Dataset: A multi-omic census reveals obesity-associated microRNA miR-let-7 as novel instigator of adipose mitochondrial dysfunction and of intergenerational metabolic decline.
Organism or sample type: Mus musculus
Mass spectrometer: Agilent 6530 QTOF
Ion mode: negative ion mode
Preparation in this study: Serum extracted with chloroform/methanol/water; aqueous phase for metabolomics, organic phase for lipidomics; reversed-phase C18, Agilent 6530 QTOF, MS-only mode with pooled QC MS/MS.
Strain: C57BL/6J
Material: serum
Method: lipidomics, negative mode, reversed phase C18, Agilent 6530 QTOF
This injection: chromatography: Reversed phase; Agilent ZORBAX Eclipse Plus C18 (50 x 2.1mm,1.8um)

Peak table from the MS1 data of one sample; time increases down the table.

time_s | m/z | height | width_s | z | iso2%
82 | 583.362 | 3.0e3 | 10 | - | -
82 | 820.353 | 2.5e3 | 9 | 1 | -
82 | 826.370 | 2.1e3 | 10 | - | -
82 | 565.185 | 1.3e3 | 4 | - | -
82 | 507.326 | 1.1e3 | 12 | - | -
82 | 367.230 | 2.8e3 | 7 | - | -
82 | 447.202 | 1.1e3 | 6 | - | -
83 | 483.193 | 2.7e3 | 5 | 1 | -
83 | 353.219 | 2.0e3 | 6 | - | -
83 | 373.162 | 1.6e3 | 7 | - | -
83 | 422.133 | 1.2e3 | 19 | - | -
83 | 314.978 | 1.2e3 | 28 | - | -
83 | 821.351 | 1.1e3 | 8 | - | -
83 | 271.227 | 2.7e3 | 9 | 1 | -
83 | 477.179 | 1.3e3 | 4 | - | -
84 | 908.369 | 1.1e3 | 9 | - | -
84 | 217.122 | 2.2e3 | 5 | - | -
84 | 673.394 | 1.7e3 | 11 | - | -
84 | 543.331 | 1.5e3 | 11 | - | -
84 | 157.083 | 1.1e3 | 10 | - | -
85 | 241.215 | 1.5e3 | 27 | - | -
85 | 629.190 | 1.1e3 | 7 | - | -
86 | 223.166 | 2.6e3 | 3 | - | -
86 | 560.297 | 2.1e3 | 7 | 1 | -
86 | 202.034 | 1.3e3 | 5 | - | -
86 | 375.183 | 1.1e3 | 8 | - | -
87 | 225.004 | 2.3e3 | 15 | - | -
87 | 422.139 | 1.4e3 | 13 | - | -
88 | 425.269 | 2.2e3 | 13 | 1 | -
88 | 195.083 | 1.6e3 | 12 | - | -
88 | 708.441 | 1.3e3 | 22 | - | -
88 | 171.098 | 1.5e3 | 4 | - | -
88 | 358.997 | 1.3e3 | 14 | - | -
88 | 321.000 | 1.2e3 | 15 | - | -
89 | 454.263 | 2.9e3 | 6 | - | -
89 | 541.363 | 1.1e3 | 5 | - | -
89 | 219.002 | 1.4e3 | 21 | - | -
90 | 225.008 | 1.9e3 | 3 | - | -
90 | 631.378 | 1.2e3 | 10 | - | -
90 | 498.292 | 1.1e3 | 4 | - | -
